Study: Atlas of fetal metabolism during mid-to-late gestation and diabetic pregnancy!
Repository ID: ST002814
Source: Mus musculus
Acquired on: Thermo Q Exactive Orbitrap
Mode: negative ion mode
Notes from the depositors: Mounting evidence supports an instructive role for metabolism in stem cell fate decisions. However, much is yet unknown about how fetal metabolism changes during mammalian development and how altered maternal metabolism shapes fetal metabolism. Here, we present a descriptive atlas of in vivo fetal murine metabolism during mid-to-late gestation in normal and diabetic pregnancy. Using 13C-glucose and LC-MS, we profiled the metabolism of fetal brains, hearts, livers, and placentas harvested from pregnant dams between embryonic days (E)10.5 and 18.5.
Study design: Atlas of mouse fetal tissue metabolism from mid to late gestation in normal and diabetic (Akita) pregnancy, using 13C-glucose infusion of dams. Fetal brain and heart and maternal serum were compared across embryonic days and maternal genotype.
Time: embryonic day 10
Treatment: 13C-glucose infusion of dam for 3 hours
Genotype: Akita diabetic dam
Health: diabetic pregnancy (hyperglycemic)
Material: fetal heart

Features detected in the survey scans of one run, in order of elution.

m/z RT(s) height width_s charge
162.0183 500 2.2e4 33 -
129.0223 500 1.9e4 13 -
87.0073 503 4.4e5 29 -
273.0012 503 3.7e5 16 -
429.0568 503 2.2e5 19 1
100.9842 503 2.1e5 93 -
363.0326 503 2.1e5 19 -
381.0431 503 2.0e5 16 -
85.0281 503 1.8e5 36 -
162.9565 503 9.9e4 600 -
203.0662 503 7.8e4 19 -
366.0423 503 7.5e4 16 -
207.0501 503 6.3e4 22 -
386.0419 503 6.2e4 13 -
187.0137 503 6.0e4 76 -
252.9876 503 5.8e4 13 -
314.9572 503 4.6e4 16 -
364.0618 503 4.1e4 16 -
149.0330 503 4.1e4 52 -
409.0418 503 3.3e4 13 -
102.9552 503 2.9e4 13 -
551.1448 503 2.9e4 13 -
157.0605 503 2.0e4 42 -
291.0117 506 4.4e5 16 -
292.0091 506 7.9e4 13 -
191.0097 506 7.6e4 20 -
313.9917 506 5.0e4 13 -
152.9791 506 4.8e4 26 -
405.0092 506 4.6e4 13 -
229.0821 506 4.3e4 26 -
427.0525 506 4.3e4 13 -
213.0006 506 3.7e4 13 -
259.1179 506 3.6e4 13 -
159.0033 506 3.4e4 20 -
112.9978 506 3.3e4 29 -
424.0360 506 3.1e4 13 -
250.0357 506 2.0e4 16 -
185.0557 506 1.8e4 16 -
387.0779 506 1.8e4 13 -
111.0437 506 1.6e4 19 -
258.0378 509 1.6e5 20 -
112.0389 509 1.3e5 29 -
326.0377 509 8.8e4 17 -
98.0233 509 8.3e4 650 -
120.9794 509 7.9e4 17 -
90.9699 509 7.8e4 96 -
209.0119 509 6.9e4 36 -
443.0452 509 6.1e4 13 -
328.0445 509 6.0e4 17 -
313.0433 509 5.8e4 17 -
217.0344 509 5.6e4 45 -
533.0647 509 4.7e4 13 -
327.0412 509 4.6e4 13 -
515.0539 509 4.5e4 20 -
337.0546 509 4.4e4 17 -
315.0499 509 4.2e4 17 -
147.0222 509 4.0e4 26 -
316.0532 509 3.9e4 17 -
210.0614 509 3.6e4 13 -
393.0937 509 3.4e4 13 -
314.0469 509 3.0e4 13 -
170.0559 509 3.0e4 20 -
318.0601 509 3.0e4 13 -
94.9914 509 2.7e4 58 -
115.0492 509 2.5e4 29 -
230.9853 509 1.9e4 26 -
163.0752 509 1.4e4 23 -
166.0649 509 1.3e4 26 -
302.5328 513 4.2e5 20 2
364.0269 513 3.8e5 17 -
611.0893 513 3.8e5 20 -
192.0168 513 3.6e5 17 -
382.0373 513 3.0e5 17 -
232.0096 513 2.4e5 17 -
243.0866 513 1.5e5 23 -
613.1373 513 1.3e5 17 1
303.5360 513 1.2e5 20 -
99.0073 513 1.1e5 39 -
304.0377 513 1.0e5 17 2
305.5428 513 9.6e4 20 -
628.0549 513 8.4e4 20 1
190.0170 513 7.4e4 23 -
817.1087 513 6.8e4 13 -
421.1153 513 5.8e4 17 -
171.0400 513 5.6e4 20 -
617.1091 513 5.3e4 13 -
178.0337 513 5.0e4 17 -
130.0608 513 4.9e4 17 -
378.1077 513 4.5e4 17 -
147.0101 513 3.8e4 26 -
189.0504 513 3.0e4 20 -
134.9597 513 1.8e4 33 -
221.0195 513 1.7e4 23 -
171.9995 516 5.2e5 20 -
133.0128 516 4.4e5 20 -
148.0318 516 3.4e5 39 -
163.0235 516 2.9e5 23 -
73.0281 516 1.8e5 39 -
149.0353 516 1.5e5 20 -
260.9929 516 1.4e5 16 -
